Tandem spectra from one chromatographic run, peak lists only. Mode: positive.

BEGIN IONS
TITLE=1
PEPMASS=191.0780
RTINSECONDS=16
191.0794 100
174.0132 13
122.9245 9
174.9942 7
134.0174 6
175.0157 4
85.0822 3
147.0098 3
188.8273 2
166.0611 2
169.2135 2
END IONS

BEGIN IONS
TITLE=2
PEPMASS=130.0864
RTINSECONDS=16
130.0880 100
84.0821 24
90.0541 12
84.0449 5
END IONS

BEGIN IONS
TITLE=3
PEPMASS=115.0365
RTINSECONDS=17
115.0365 100
87.0514 1
END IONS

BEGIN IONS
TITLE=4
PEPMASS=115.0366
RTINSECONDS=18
115.0360 100
114.0649 97
114.5848 4
114.0908 4
END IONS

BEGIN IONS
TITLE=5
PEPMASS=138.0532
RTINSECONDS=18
138.0531 100
121.0400 79
95.0596 10
122.0415 8
119.0384 4
93.0469 4
84.0789 3
110.0673 3
END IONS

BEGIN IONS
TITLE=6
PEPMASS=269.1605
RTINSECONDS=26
137.0460 100
269.1620 16
132.1021 16
110.0713 12
138.0484 5
136.0622 5
END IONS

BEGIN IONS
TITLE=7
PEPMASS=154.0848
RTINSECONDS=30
154.0856 100
137.0482 18
110.0712 11
110.0327 10
88.0647 3
112.0892 3
136.0392 3
136.0167 2
129.9984 2
137.0188 2
95.0511 2
130.0211 2
98.0471 2
END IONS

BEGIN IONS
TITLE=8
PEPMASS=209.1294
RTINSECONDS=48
175.1210 100
200.1225 92
209.1286 52
86.0954 42
197.1309 36
84.0429 27
175.0990 17
130.0985 13
176.1228 11
129.0674 11
150.0605 11
169.0795 10
167.0927 9
87.0980 8
END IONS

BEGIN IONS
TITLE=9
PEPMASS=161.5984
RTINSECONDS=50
120.0799 100
116.0732 15
98.9746 11
153.0858 11
158.0933 7
99.0438 6
103.0575 6
130.0978 6
159.0999 5
105.0715 5
116.9489 5
132.9151 4
132.0771 4
119.0185 4
END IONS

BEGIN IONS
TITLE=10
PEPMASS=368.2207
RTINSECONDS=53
203.1400 100
136.0750 28
86.0953 21
166.0889 12
132.1018 11
120.0824 11
137.0819 9
119.0485 8
293.1149 8
247.1300 7
265.1195 7
366.2198 6
189.1233 5
201.0784 5
END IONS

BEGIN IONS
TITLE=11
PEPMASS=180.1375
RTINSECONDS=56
180.1365 100
86.0980 71
84.0789 35
129.1031 28
130.0875 28
87.0997 22
175.1208 20
131.0889 20
147.1153 14
158.0959 13
112.0706 13
157.1229 13
98.0657 10
160.9568 10
END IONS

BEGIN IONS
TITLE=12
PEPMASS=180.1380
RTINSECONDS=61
180.1367 100
86.0936 83
84.0799 80
147.1160 80
130.0866 46
120.0574 35
120.0854 30
129.1048 29
172.8956 22
119.0472 17
170.0102 17
132.0823 16
134.0549 16
97.0861 14
END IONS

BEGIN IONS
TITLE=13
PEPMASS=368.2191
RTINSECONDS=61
203.1411 100
166.0874 26
204.1422 19
120.0803 19
132.0988 9
86.0970 9
156.0766 7
366.1965 6
157.1318 6
366.2176 6
312.1666 5
143.1213 5
204.0846 5
222.0479 5
END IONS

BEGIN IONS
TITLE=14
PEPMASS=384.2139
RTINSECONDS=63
219.1354 100
217.1570 47
132.1012 25
173.1277 21
166.0869 17
220.1379 11
110.0725 9
204.0858 8
218.1621 5
201.1223 5
167.0915 5
203.1361 4
120.0781 4
217.1256 4
END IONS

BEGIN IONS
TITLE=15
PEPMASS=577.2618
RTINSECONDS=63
250.1307 100
204.0885 58
126.0555 36
186.0780 29
144.0674 17
412.1725 16
574.3263 12
366.1483 10
205.0923 9
168.0665 9
138.0554 8
166.0892 8
577.2545 7
251.1335 7
END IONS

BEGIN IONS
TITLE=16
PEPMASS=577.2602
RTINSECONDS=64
250.1300 100
204.0884 47
126.0552 20
412.1825 20
186.0765 20
366.1444 9
574.3307 8
144.0669 7
251.1307 7
168.0651 6
138.0579 5
205.0953 4
575.3278 4
166.0849 4
END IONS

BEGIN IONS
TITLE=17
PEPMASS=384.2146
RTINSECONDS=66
219.1348 100
217.1567 44
173.1287 17
220.1388 13
132.1026 12
120.0810 12
218.1600 8
204.0872 5
201.1220 4
136.0786 4
110.0722 4
181.1127 4
130.0539 3
166.0859 3
END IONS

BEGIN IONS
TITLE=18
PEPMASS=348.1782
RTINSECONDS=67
166.0867 100
120.0792 58
243.1344 46
348.1809 41
86.0945 39
231.0979 35
215.1429 31
173.1291 28
229.1180 27
230.1187 24
201.1232 22
330.1715 19
102.0585 17
203.1455 16
END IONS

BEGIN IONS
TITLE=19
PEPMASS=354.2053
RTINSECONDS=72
189.1243 100
188.0704 38
166.0882 35
132.1016 24
120.0810 21
143.1182 20
190.1281 11
237.1370 7
209.1408 7
171.1120 6
110.0707 5
167.0937 4
189.0710 3
352.2050 3
END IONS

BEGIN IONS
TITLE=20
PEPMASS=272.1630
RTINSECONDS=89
272.1649 100
86.0939 71
127.0870 42
155.0837 39
175.1202 34
215.1435 29
185.1288 27
110.0713 27
157.1355 25
173.0907 20
187.1462 18
168.1088 17
264.1577 16
173.1323 15
END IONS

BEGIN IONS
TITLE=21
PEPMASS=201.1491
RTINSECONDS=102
86.0956 100
201.1491 53
175.1207 35
199.1823 4
158.0938 4
87.0985 3
END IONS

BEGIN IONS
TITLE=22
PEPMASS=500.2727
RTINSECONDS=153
215.1403 100
500.2740 47
243.1359 26
86.0952 23
330.1693 21
143.1187 15
261.1492 12
372.1831 12
498.2597 12
229.1573 12
216.1451 11
136.0739 11
187.1099 10
201.1227 9
END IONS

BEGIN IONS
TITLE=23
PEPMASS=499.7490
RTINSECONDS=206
201.1247 100
229.1200 51
490.7445 38
499.7497 34
136.0763 23
491.2464 21
147.1136 12
86.0952 11
278.1552 10
202.1279 8
217.0844 8
330.1671 7
229.1562 7
380.1465 7
END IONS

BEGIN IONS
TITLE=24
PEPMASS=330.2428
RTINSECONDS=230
160.1351 100
143.1198 57
120.0809 45
130.0632 38
159.1210 32
86.0928 25
169.1051 25
239.1622 24
315.1979 24
175.1196 23
215.1801 21
171.1154 19
330.2411 18
136.0723 18
END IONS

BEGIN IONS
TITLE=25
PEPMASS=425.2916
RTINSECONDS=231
389.2733 100
371.2638 89
353.2514 67
120.0806 50
229.1577 34
423.2345 31
372.2635 28
390.2785 27
253.1930 25
86.0948 21
123.0787 21
387.2520 21
156.0910 20
213.1663 20
END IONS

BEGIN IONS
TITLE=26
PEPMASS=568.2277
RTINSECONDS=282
545.2106 100
527.1994 53
411.2230 35
546.2153 24
393.2140 17
429.2328 17
447.2395 14
528.2040 11
547.2043 7
412.2232 6
373.2771 6
355.2664 5
509.1930 4
465.2491 4
END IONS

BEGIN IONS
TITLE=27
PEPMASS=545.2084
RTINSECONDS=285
545.2137 100
527.1962 54
429.3065 34
427.2138 31
543.3044 30
393.2101 25
543.3459 25
426.1961 23
430.2889 22
542.3300 21
543.1710 21
211.1048 20
411.2203 20
445.2012 19
END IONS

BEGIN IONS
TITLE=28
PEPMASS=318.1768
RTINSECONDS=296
318.1747 100
301.2195 48
301.1426 46
275.2024 36
169.1025 34
308.1556 27
258.1529 25
154.1587 25
270.1978 25
149.1337 23
226.1232 21
227.1096 21
316.2498 21
214.1826 20
END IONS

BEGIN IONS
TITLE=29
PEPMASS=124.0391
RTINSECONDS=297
124.0394 100
124.0873 11
123.0550 11
123.9500 2
END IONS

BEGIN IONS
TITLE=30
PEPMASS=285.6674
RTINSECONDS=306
224.1257 100
215.1209 82
242.1380 55
233.1317 52
251.1430 47
272.1559 46
260.1471 41
263.1513 34
206.1141 30
95.0859 17
197.1103 14
272.1223 13
234.1415 13
254.1480 12
END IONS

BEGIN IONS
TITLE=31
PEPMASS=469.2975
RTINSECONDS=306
457.7913 100
447.2455 94
410.2603 91
355.2683 72
419.2664 64
411.2253 57
401.2560 53
465.2555 47
429.2346 43
448.2475 41
458.2965 39
410.7629 37
466.2598 34
428.2671 32
END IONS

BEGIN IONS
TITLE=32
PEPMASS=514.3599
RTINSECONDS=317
131.0705 100
497.3359 71
514.3598 58
189.1169 27
447.2945 26
103.0747 21
498.3340 19
247.1565 13
117.0930 9
355.2651 9
499.3394 8
132.0745 7
512.3730 7
291.2187 6
END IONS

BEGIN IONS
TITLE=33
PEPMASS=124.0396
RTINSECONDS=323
124.0390 100
80.0474 4
END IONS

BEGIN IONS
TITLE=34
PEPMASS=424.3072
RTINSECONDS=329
371.2583 100
405.2673 59
353.2529 55
424.3123 51
389.2733 48
406.2715 32
387.2535 23
354.2554 23
145.1031 18
369.2420 14
149.1363 12
245.1559 12
147.1188 12
351.2330 12
END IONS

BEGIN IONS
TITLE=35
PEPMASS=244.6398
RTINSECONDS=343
242.1375 100
233.1321 92
224.1255 45
225.1299 7
243.1365 6
206.1177 6
81.0690 5
215.1196 4
147.1074 4
184.0972 4
79.0517 4
203.1059 4
205.1007 4
170.0777 4
END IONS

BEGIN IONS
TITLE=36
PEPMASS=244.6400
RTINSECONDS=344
233.1322 100
242.1371 92
224.1274 45
215.1211 20
206.1183 12
183.0889 9
143.0881 6
243.1128 6
170.0800 6
81.0694 5
179.0942 5
234.1268 5
177.0883 5
198.1398 5
END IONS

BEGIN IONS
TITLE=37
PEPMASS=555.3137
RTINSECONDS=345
555.3129 100
131.0701 18
455.3151 14
144.1008 10
189.1178 8
553.3302 7
333.2065 7
159.1207 6
130.0894 5
133.1020 5
135.0834 4
166.0884 4
540.3375 4
132.0982 4
END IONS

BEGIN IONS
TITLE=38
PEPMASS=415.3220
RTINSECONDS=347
397.3122 100
415.3271 54
398.3189 51
357.2794 30
395.2934 27
413.3108 23
213.1693 20
289.2231 16
145.1003 16
107.0851 15
119.0853 14
413.2696 14
147.1180 13
131.0871 11
END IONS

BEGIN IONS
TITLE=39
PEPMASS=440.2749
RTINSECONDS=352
440.2773 100
184.0726 86
104.1083 57
405.2654 40
385.2775 34
421.2711 34
145.1004 24
197.0681 24
386.2639 23
357.2873 22
438.2678 20
337.2806 20
258.1094 19
185.1388 18
END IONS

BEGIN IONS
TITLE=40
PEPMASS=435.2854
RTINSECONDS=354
435.2860 100
139.0499 35
433.2722 14
137.0477 12
417.2818 11
122.0426 11
175.1495 10
433.3257 10
133.1009 9
147.1163 9
357.2888 8
81.0687 7
121.1006 7
186.1361 7
END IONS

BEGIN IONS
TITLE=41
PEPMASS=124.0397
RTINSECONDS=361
124.0399 100
122.0221 4
END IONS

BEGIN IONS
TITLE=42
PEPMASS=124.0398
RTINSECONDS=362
124.0386 100
80.0465 3
END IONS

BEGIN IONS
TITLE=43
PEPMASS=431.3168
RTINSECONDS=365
431.3203 100
413.3074 80
414.3116 18
157.1023 15
137.0459 14
429.3015 12
395.2915 11
415.3221 9
169.0982 9
297.1356 8
415.2741 8
353.2543 7
429.2521 7
159.1187 7
END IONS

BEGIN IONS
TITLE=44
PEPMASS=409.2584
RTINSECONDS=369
409.2619 100
189.1643 16
393.1867 10
339.2278 9
119.0834 8
407.2842 8
133.0988 7
389.2661 7
389.3118 7
95.0842 7
394.2300 7
135.1162 7
201.1669 6
342.2514 6
END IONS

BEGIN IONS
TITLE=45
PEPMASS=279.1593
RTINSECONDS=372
106.0653 100
270.1463 100
246.1520 90
269.1551 73
84.0802 71
221.1541 70
277.2225 68
262.2258 60
216.1338 57
197.1539 56
135.1147 54
186.8802 54
127.1137 51
254.1468 51
END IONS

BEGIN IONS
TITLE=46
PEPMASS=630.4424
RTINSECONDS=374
630.4489 100
131.0706 57
247.1571 17
103.0740 15
189.1101 14
613.4197 13
305.2009 13
563.3835 11
117.0895 11
614.4122 11
132.0745 10
627.3380 8
175.1344 7
86.0954 5
END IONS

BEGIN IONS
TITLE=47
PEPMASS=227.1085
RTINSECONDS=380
227.1109 100
117.0626 18
224.7704 15
167.0828 14
139.0586 10
167.1390 9
145.0522 8
179.0865 8
209.2010 8
91.0502 7
105.0697 7
133.0166 7
141.0685 7
125.9889 7
END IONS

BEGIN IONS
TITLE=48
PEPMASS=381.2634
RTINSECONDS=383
381.2632 100
379.2455 19
211.1504 4
128.0684 4
159.1190 3
233.7814 3
329.2386 3
79.9697 3
162.0779 3
195.1176 3
251.2007 3
310.1790 3
149.0286 2
348.2432 2
END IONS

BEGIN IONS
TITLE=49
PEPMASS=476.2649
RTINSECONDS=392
415.2119 100
119.0849 71
476.2642 43
135.0800 33
416.2106 20
281.1377 15
443.3150 13
462.3356 13
474.3118 12
120.0876 11
129.0540 10
86.0944 10
336.2948 10
189.1303 10
END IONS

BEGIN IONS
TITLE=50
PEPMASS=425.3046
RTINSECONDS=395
390.2711 100
126.0212 77
285.2426 18
391.2719 17
423.2823 10
121.1002 7
223.0814 7
247.2405 7
293.1153 6
171.0860 6
265.2624 6
408.2906 6
135.8722 5
373.2813 5
END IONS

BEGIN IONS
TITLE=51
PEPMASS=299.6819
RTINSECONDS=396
256.1495 100
265.1524 56
247.1478 38
229.1373 28
280.2539 25
238.1452 22
268.1660 21
133.1008 20
180.0592 20
189.1284 19
277.1743 19
197.1089 18
245.2265 17
278.1756 17
END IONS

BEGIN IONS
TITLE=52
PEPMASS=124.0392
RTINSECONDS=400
124.0405 100
84.9586 13
END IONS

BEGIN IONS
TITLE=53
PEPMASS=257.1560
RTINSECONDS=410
234.1390 100
246.1480 73
225.1376 50
233.1330 33
198.1184 30
243.1443 27
237.1466 20
216.1285 16
170.0802 15
153.0256 15
239.1515 14
121.0414 14
93.0678 13
171.0875 13
END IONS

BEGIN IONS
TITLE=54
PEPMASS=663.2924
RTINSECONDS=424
337.2767 100
338.2787 25
155.0111 16
663.2953 14
645.2844 11
247.0593 6
229.0476 4
234.9792 4
319.2633 3
339.2833 3
END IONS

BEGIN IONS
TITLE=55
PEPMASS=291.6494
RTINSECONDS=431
240.0966 100
184.0778 94
125.0028 88
118.9211 70
112.9877 65
210.0912 62
162.9498 60
151.1097 54
277.0741 44
105.1052 43
275.2054 41
261.0431 40
273.1863 40
88.0378 37
END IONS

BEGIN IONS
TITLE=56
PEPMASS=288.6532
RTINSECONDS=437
104.1070 100
256.0009 90
184.0727 80
240.1127 72
86.0986 58
279.1268 56
162.9470 52
276.8987 51
166.0640 45
270.9698 44
172.9571 42
216.9811 42
112.9912 34
251.1315 34
END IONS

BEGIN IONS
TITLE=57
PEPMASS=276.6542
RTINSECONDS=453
198.9729 100
226.9407 85
136.9311 81
95.0867 69
269.9810 67
133.0863 61
188.9301 61
213.9605 57
99.0799 56
240.2406 54
269.2219 50
139.0301 48
81.0678 46
180.9631 46
END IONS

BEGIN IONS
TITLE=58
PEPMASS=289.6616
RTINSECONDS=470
240.1036 100
256.0030 97
270.9690 79
184.0754 75
252.9574 48
170.9141 44
210.9657 43
240.9520 40
237.1573 34
86.0976 30
196.9331 29
244.9499 29
158.0353 27
272.1542 27
END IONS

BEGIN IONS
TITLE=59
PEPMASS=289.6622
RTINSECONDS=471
240.1054 100
184.0757 68
256.0095 49
280.1444 36
226.0227 32
288.1428 31
214.9385 31
274.0196 29
196.9264 26
95.0849 24
269.1602 24
281.1570 23
267.8511 22
272.1419 21
END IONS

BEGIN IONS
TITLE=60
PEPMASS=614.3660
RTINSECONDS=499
614.3670 100
341.3074 76
560.3419 48
342.3096 26
158.0823 26
176.0917 22
542.3202 12
140.0729 12
596.3605 9
122.0575 9
561.3383 8
220.0363 7
86.0974 6
482.3190 6
END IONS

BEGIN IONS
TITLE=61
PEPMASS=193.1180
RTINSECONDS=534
193.1211 100
135.0468 65
149.0078 63
174.1537 40
135.1149 34
150.0690 31
107.0689 26
133.0732 23
130.9966 21
174.9789 15
END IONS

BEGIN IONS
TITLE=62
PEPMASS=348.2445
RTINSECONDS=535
348.2440 100
311.1920 40
293.1819 21
237.2248 18
329.1988 15
230.1357 13
346.2397 12
329.2682 9
149.0112 8
311.2579 8
81.0693 7
130.9993 6
83.0855 6
121.0998 4
END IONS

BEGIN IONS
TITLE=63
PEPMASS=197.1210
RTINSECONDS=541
149.0143 100
131.0006 71
197.1199 30
107.0879 22
167.0245 21
123.1120 16
135.1234 14
98.9754 14
185.0375 12
105.0689 12
153.1263 12
81.0708 11
111.0824 9
172.9740 9
END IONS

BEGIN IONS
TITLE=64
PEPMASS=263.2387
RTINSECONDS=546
263.2413 100
133.1022 11
162.1395 11
121.0946 10
245.2253 10
95.0863 9
94.0746 7
149.0124 7
175.1448 7
138.1383 6
197.1195 6
109.0950 6
141.0685 6
95.0714 5
END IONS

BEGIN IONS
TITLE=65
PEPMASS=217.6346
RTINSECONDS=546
197.1232 100
131.0020 81
206.1259 79
149.0134 60
167.0239 38
81.0693 29
215.1309 17
83.0836 14
86.9762 14
171.0194 12
185.0347 12
206.0814 9
208.1233 9
111.0701 9
END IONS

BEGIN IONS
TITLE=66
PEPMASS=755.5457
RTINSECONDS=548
401.2682 100
184.0739 40
377.2673 28
402.2716 24
398.2611 17
575.3979 10
386.2593 10
398.7631 9
575.9007 8
386.7633 6
752.5551 6
378.2713 6
611.5469 5
374.2586 5
END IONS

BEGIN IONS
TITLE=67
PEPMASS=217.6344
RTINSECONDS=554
197.1217 100
206.1264 48
149.0121 46
131.0003 32
167.0231 13
81.0682 11
91.0530 6
109.1021 6
119.0909 6
215.1287 6
121.0973 5
207.1292 4
123.1146 4
137.1373 4
END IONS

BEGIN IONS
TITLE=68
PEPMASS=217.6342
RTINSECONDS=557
197.1206 100
149.0136 66
131.0033 63
206.1276 53
81.0697 17
167.0269 13
109.1004 10
207.1326 9
133.0029 8
83.0860 7
161.1346 7
135.1166 7
112.9915 7
79.0528 5
END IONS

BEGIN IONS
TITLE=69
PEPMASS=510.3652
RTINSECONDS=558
142.0275 100
369.3463 84
510.3576 59
492.3453 18
370.3522 17
338.3446 9
374.2590 9
262.1606 8
147.1193 8
135.1155 7
508.3755 7
161.1361 6
119.0851 6
371.3473 6
END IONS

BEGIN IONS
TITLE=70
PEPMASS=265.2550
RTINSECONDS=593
265.2553 100
247.2440 11
135.1173 9
97.1002 7
121.1021 6
149.1350 5
95.0844 4
248.2474 4
109.1015 4
83.0839 3
122.1044 3
93.0700 3
205.1946 3
151.1525 3
END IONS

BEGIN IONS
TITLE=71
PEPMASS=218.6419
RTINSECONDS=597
207.1360 100
131.0038 50
198.1297 25
149.0096 16
167.0265 12
217.1075 11
95.0877 8
151.1468 8
98.9739 7
216.1434 6
114.9003 5
123.1166 5
135.0555 5
119.0551 5
END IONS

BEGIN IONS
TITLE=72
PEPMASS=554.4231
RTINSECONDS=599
376.2747 100
376.7761 48
554.4194 25
339.2231 24
159.1028 18
244.1539 13
377.2775 10
321.2090 10
357.2368 9
340.2299 5
112.0291 4
149.0136 4
198.1297 4
551.3469 4
END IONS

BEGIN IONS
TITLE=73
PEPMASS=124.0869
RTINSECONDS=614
124.0867 100
107.0509 4
END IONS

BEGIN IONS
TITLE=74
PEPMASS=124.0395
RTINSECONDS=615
124.0865 100
124.0389 85
123.0533 7
123.0996 5
END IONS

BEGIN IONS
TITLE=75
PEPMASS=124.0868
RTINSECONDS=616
124.0872 100
124.0405 70
123.0543 7
123.0910 4
END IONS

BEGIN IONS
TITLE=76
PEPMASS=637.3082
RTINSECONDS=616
637.3072 100
581.2432 74
337.0262 25
393.0885 23
525.1813 16
582.2504 15
635.5220 9
634.5121 6
635.4253 6
634.4354 5
635.4609 5
148.1206 5
470.1351 5
121.1064 5
END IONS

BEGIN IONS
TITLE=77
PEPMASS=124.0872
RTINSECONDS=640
124.0869 100
124.0395 91
123.0931 9
END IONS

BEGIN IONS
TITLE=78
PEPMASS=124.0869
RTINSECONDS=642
124.0388 100
124.0867 75
123.0910 7
124.1137 3
123.0528 2
END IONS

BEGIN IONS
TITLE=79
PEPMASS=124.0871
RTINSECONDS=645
124.0861 100
124.0390 100
123.0929 10
123.0525 7
END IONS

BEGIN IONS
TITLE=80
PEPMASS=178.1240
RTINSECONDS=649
178.1261 100
136.0917 11
119.0252 7
121.1042 7
119.0454 5
END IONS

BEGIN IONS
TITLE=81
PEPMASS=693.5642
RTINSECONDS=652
693.5645 100
184.0766 8
690.5474 7
691.4949 6
552.5062 4
691.4372 4
551.5120 3
690.5001 2
314.2812 2
304.2011 2
379.2352 2
691.5805 2
317.2046 2
689.5665 2
END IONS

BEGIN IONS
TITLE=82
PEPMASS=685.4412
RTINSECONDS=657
685.4355 100
683.5625 22
313.2757 18
682.5450 14
331.2808 11
683.4157 10
496.2751 9
681.5451 8
665.4537 7
683.4653 7
184.0746 6
314.2813 6
641.4355 6
681.4338 6
END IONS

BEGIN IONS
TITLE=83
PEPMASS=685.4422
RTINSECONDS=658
685.4365 100
683.5651 11
683.5143 10
682.5624 8
184.0769 7
313.2730 6
681.5548 6
339.2969 5
683.6103 5
147.1270 5
331.2765 5
341.3014 4
574.5253 4
467.3325 4
END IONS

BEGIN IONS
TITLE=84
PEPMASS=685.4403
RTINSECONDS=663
685.4385 100
683.5608 15
683.4811 13
184.0777 8
217.1211 8
682.5584 6
309.2783 5
487.3989 4
213.1569 4
387.2458 3
373.2657 3
682.4564 3
222.1204 3
310.2111 3
END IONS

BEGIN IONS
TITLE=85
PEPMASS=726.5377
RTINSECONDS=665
184.0742 100
685.4371 36
686.4373 14
726.5375 10
124.9999 8
585.5236 7
724.5261 4
586.5246 4
363.2875 4
END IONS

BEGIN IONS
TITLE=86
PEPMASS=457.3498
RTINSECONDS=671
457.3481 100
298.2571 58
240.2680 16
455.3395 11
86.0958 8
299.2621 8
172.0875 5
406.2517 5
412.3351 5
308.3317 5
175.1479 5
216.0747 5
414.7911 5
298.2065 4
END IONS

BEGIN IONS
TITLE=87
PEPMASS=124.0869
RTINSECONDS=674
124.0869 100
124.0389 88
123.0910 13
123.0588 4
END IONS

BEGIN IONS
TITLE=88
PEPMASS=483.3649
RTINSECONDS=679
483.3610 100
324.2718 25
481.2884 15
266.2837 15
300.2896 9
282.2847 8
132.1017 7
172.0796 5
325.2764 5
380.3503 4
215.1849 4
202.0865 4
301.3009 3
86.0941 3
END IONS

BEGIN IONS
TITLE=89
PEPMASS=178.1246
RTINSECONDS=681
178.1223 100
119.0484 23
END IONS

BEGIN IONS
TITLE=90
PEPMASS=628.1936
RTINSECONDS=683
371.1050 100
355.0724 74
299.0645 35
445.1245 33
223.0645 31
356.0727 25
225.0453 25
372.1024 24
285.0107 19
224.0640 16
281.0542 16
373.0959 16
207.0312 14
359.0288 11
END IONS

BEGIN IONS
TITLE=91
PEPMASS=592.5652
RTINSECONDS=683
592.5675 100
589.5226 92
328.3241 42
590.5244 31
310.3114 23
589.4583 18
590.4500 11
355.0685 11
571.5115 10
311.3145 9
525.4689 8
298.3074 8
308.3049 7
111.1171 7
END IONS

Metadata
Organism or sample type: Mus musculus
Mass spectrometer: maXis
Preparation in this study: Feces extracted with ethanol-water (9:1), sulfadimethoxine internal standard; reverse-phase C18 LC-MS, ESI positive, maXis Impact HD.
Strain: C57Bl/6
Genotype: Iga knockout
Treatment: high-fat diet
Extract: ethanol-water (9:1)
Method: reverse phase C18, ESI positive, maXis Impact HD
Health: obese no IgA
Antibiotics: none
Time: 11 months
Material: feces
Dataset: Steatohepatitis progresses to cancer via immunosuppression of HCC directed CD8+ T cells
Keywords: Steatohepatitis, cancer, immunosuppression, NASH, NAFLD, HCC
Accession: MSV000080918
